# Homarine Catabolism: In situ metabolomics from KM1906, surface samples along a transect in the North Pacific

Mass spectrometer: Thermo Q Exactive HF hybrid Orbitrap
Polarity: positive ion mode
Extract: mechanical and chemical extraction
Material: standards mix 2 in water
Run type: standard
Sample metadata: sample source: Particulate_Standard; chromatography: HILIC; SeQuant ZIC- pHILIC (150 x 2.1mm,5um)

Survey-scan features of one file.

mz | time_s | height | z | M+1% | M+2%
95.044 | 886 | 3.7e5 | - | - | -
104.107 | 888 | 4.2e5 | - | - | -
94.046 | 895 | 2.8e6 | 1 | 7 | -
92.037 | 903 | 4.5e5 | - | - | -
75.056 | 903 | 3.4e5 | - | - | -
104.071 | 908 | 4.7e5 | - | - | -
166.065 | 912 | 1.8e6 | - | - | -
95.044 | 912 | 4.1e5 | - | - | -
166.046 | 913 | 9.1e5 | - | - | -
104.071 | 914 | 4.7e5 | - | - | -
95.044 | 922 | 4.2e5 | - | - | -
104.107 | 929 | 3.8e6 | 1 | 5 | -
112.062 | 934 | 2.0e5 | - | - | -
62.061 | 938 | 4.9e5 | - | - | -
92.037 | 940 | 4.7e5 | - | - | -
158.015 | 943 | 4.7e5 | - | - | -
82.538 | 943 | 3.7e5 | - | - | -
75.056 | 943 | 3.7e5 | - | - | -
95.050 | 943 | 2.1e5 | - | - | -
102.022 | 951 | 3.7e5 | - | - | -
95.044 | 951 | 3.8e5 | - | - | -
95.044 | 955 | 3.7e5 | - | - | -
189.160 | 959 | 1.5e7 | 1 | 10 | -
130.086 | 959 | 3.5e5 | - | - | -
118.035 | 959 | 2.8e5 | - | - | -
130.086 | 961 | 4.1e5 | - | - | -
60.045 | 963 | 5.4e5 | - | - | -
60.065 | 965 | 3.6e5 | - | - | -
164.067 | 968 | 1.3e7 | 1 | 10 | -
181.031 | 968 | 2.5e6 | - | - | -
125.045 | 968 | 2.3e5 | - | - | -
180.045 | 969 | 4.1e5 | - | - | -
95.044 | 969 | 3.9e5 | - | - | -
60.065 | 970 | 3.7e5 | - | - | -
102.034 | 973 | 2.2e5 | - | - | -
95.044 | 974 | 4.5e5 | - | - | -
102.022 | 976 | 3.5e5 | - | - | -
82.538 | 977 | 3.8e5 | - | - | -
60.065 | 979 | 3.7e5 | - | - | -
60.045 | 983 | 4.9e5 | - | - | -
84.012 | 989 | 4.4e5 | - | - | -
95.044 | 995 | 4.0e5 | - | - | -
61.040 | 997 | 5.4e5 | - | - | -
83.061 | 1001 | 4.7e5 | - | - | -
95.044 | 1001 | 3.7e5 | - | - | -
112.062 | 1001 | 2.0e5 | - | - | -
95.050 | 1002 | 2.1e5 | - | - | -
92.037 | 1006 | 3.6e5 | - | - | -
118.035 | 1008 | 3.0e5 | - | - | -
95.050 | 1008 | 2.3e5 | - | - | -
102.022 | 1011 | 3.6e5 | - | - | -
158.015 | 1016 | 5.1e5 | - | - | -
82.538 | 1030 | 4.1e5 | - | - | -
155.982 | 1036 | 7.5e5 | - | - | -
95.050 | 1036 | 2.1e5 | - | - | -
116.002 | 1037 | 2.5e5 | - | - | -
83.061 | 1042 | 4.5e5 | - | - | -
75.056 | 1042 | 4.1e5 | - | - | -
118.035 | 1046 | 3.8e5 | - | - | -
95.050 | 1047 | 2.2e5 | - | - | -
95.044 | 1054 | 3.9e5 | - | - | -
344.929 | 1057 | 3.8e5 | 1 | 16 | 13
95.050 | 1057 | 1.9e5 | - | - | -
257.933 | 1057 | 2.8e6 | - | - | -
303.902 | 1057 | 3.9e5 | 1 | 14 | 14
274.959 | 1059 | 2.1e5 | - | - | -
102.022 | 1065 | 3.9e5 | - | - | -
165.071 | 1066 | 3.7e5 | - | - | -
83.061 | 1072 | 4.2e5 | - | - | -
122.007 | 1075 | 4.3e5 | - | - | -
95.050 | 1075 | 2.3e5 | - | - | -
84.012 | 1079 | 4.4e5 | - | - | -
102.022 | 1083 | 4.2e5 | - | - | -
118.035 | 1086 | 3.5e5 | - | - | -
95.050 | 1087 | 2.1e5 | - | - | -
95.050 | 1096 | 2.3e5 | - | - | -
82.538 | 1100 | 4.4e5 | - | - | -
75.056 | 1100 | 3.7e5 | - | - | -
62.061 | 1100 | 3.3e5 | - | - | -
83.061 | 1104 | 4.1e5 | - | - | -
112.062 | 1104 | 2.2e5 | - | - | -
95.050 | 1105 | 2.8e5 | - | - | -
82.538 | 1108 | 4.1e5 | - | - | -
102.022 | 1110 | 4.0e5 | - | - | -
95.050 | 1114 | 2.9e5 | - | - | -
118.035 | 1116 | 3.6e5 | - | - | -
116.002 | 1118 | 3.2e5 | - | - | -
95.050 | 1127 | 2.5e5 | - | - | -
62.061 | 1131 | 3.6e5 | - | - | -
241.019 | 1132 | 2.1e5 | - | - | -
94.546 | 1135 | 3.2e5 | - | - | -
75.056 | 1136 | 4.2e5 | - | - | -
95.050 | 1146 | 2.5e5 | - | - | -
95.044 | 1152 | 3.7e5 | - | - | -
118.035 | 1153 | 4.2e5 | - | - | -
83.061 | 1158 | 4.1e5 | - | - | -
95.044 | 1160 | 3.9e5 | - | - | -
102.022 | 1163 | 4.6e5 | - | - | -
62.061 | 1172 | 3.2e5 | - | - | -
95.050 | 1179 | 2.8e5 | - | - | -
166.046 | 1182 | 1.1e6 | - | - | -
143.030 | 1182 | 2.1e5 | 1 | 18 | -
95.044 | 1183 | 3.7e5 | - | - | -
74.097 | 1185 | 2.1e6 | 1 | 6 | -
112.062 | 1185 | 6.8e5 | - | - | -
83.061 | 1185 | 5.4e5 | - | - | -
318.112 | 1185 | 5.4e5 | 1 | 22 | 16
95.050 | 1185 | 4.5e5 | - | - | -
100.076 | 1185 | 4.0e5 | - | - | -
85.051 | 1185 | 3.8e5 | - | - | -
159.022 | 1185 | 3.5e5 | - | - | -
97.040 | 1185 | 2.8e5 | - | - | -
72.081 | 1185 | 2.7e5 | - | - | -
88.076 | 1185 | 2.7e5 | - | - | -
119.069 | 1185 | 2.5e5 | - | - | -
95.061 | 1185 | 2.5e5 | - | - | -
70.066 | 1185 | 2.5e5 | - | - | -
96.045 | 1185 | 2.2e5 | - | - | -
137.057 | 1185 | 2.0e5 | - | - | -
114.092 | 1187 | 6.5e5 | - | - | -
118.035 | 1190 | 3.9e5 | - | - | -
167.047 | 1191 | 1.9e5 | - | - | -
123.041 | 1191 | 2.7e7 | 1 | 13 | 15
95.044 | 1194 | 3.6e5 | - | - | -
82.538 | 1199 | 4.4e5 | - | - | -
84.012 | 1200 | 5.3e5 | - | - | -
62.061 | 1201 | 3.6e5 | - | - | -
118.035 | 1204 | 4.4e5 | - | - | -
75.056 | 1208 | 4.6e5 | - | - | -
94.546 | 1210 | 3.2e5 | - | - | -
225.021 | 1210 | 8.0e5 | 1 | 25 | -
155.982 | 1211 | 8.1e5 | - | - | -
158.015 | 1211 | 6.9e5 | - | - | -
313.000 | 1211 | 5.2e5 | - | - | -
140.004 | 1211 | 4.9e5 | - | - | -
83.015 | 1211 | 4.4e5 | - | - | -
126.041 | 1211 | 2.1e5 | - | - | -
269.011 | 1218 | 3.5e5 | - | - | -
83.061 | 1237 | 3.4e5 | - | - | -
95.044 | 1238 | 4.2e5 | - | - | -
122.007 | 1238 | 4.5e5 | 1 | 6 | -
82.538 | 1239 | 4.6e5 | - | - | -
139.018 | 1240 | 3.0e6 | - | - | -
124.044 | 1240 | 1.2e6 | - | - | -
142.052 | 1241 | 8.0e5 | - | - | -
95.044 | 1241 | 3.9e5 | - | - | -
116.002 | 1241 | 3.5e5 | - | - | -
82.538 | 1245 | 3.9e5 | - | - | -
231.983 | 1250 | 2.6e5 | - | - | -
166.046 | 1251 | 1.0e6 | - | - | -
183.029 | 1251 | 7.6e5 | - | - | -
239.021 | 1251 | 5.0e5 | - | - | -
142.054 | 1253 | 2.6e5 | - | - | -
227.018 | 1253 | 2.2e5 | - | - | -
97.992 | 1255 | 3.4e6 | - | - | -
95.050 | 1255 | 3.3e5 | - | - | -
118.035 | 1256 | 4.7e5 | - | - | -
83.061 | 1263 | 3.4e5 | - | - | -
95.050 | 1270 | 3.1e5 | - | - | -
61.040 | 1271 | 6.7e5 | - | - | -
95.044 | 1273 | 3.6e5 | - | - | -
83.061 | 1276 | 3.7e5 | - | - | -
104.071 | 1276 | 3.5e5 | - | - | -
94.546 | 1277 | 3.3e5 | - | - | -
95.044 | 1281 | 4.0e5 | - | - | -
95.050 | 1283 | 3.7e5 | - | - | -
160.013 | 1284 | 2.2e5 | 1 | 16 | -
82.538 | 1285 | 5.7e5 | - | - | -
118.035 | 1285 | 5.4e5 | - | - | -
100.025 | 1285 | 3.5e6 | - | - | -
82.014 | 1285 | 2.9e6 | 1 | 3 | 18
240.022 | 1286 | 2.0e5 | - | - | -
75.056 | 1287 | 3.9e5 | - | - | -
173.993 | 1294 | 2.0e5 | - | - | -
118.035 | 1295 | 5.1e5 | 1 | 17 | -
94.547 | 1295 | 2.1e5 | - | - | -
75.056 | 1296 | 3.5e5 | - | - | -
101.026 | 1298 | 4.6e5 | - | - | -
102.034 | 1298 | 2.2e5 | - | - | -
95.050 | 1299 | 3.7e5 | - | - | -
102.022 | 1300 | 5.2e5 | - | - | -
166.046 | 1301 | 1.2e6 | - | - | -
182.078 | 1301 | 3.0e5 | 1 | 18 | 20
143.049 | 1302 | 9.2e5 | - | - | -
122.007 | 1303 | 4.8e5 | - | - | -
95.044 | 1303 | 4.5e5 | - | - | -
143.030 | 1303 | 2.2e5 | - | - | -
237.987 | 1304 | 2.0e5 | - | - | -
201.039 | 1304 | 2.0e5 | - | - | -
141.051 | 1305 | 6.2e6 | - | - | -
197.009 | 1306 | 8.4e5 | - | - | -
75.056 | 1307 | 4.4e5 | - | - | -
199.042 | 1311 | 6.7e5 | - | - | -
102.022 | 1311 | 5.3e5 | - | - | -
95.044 | 1314 | 4.5e5 | - | - | -
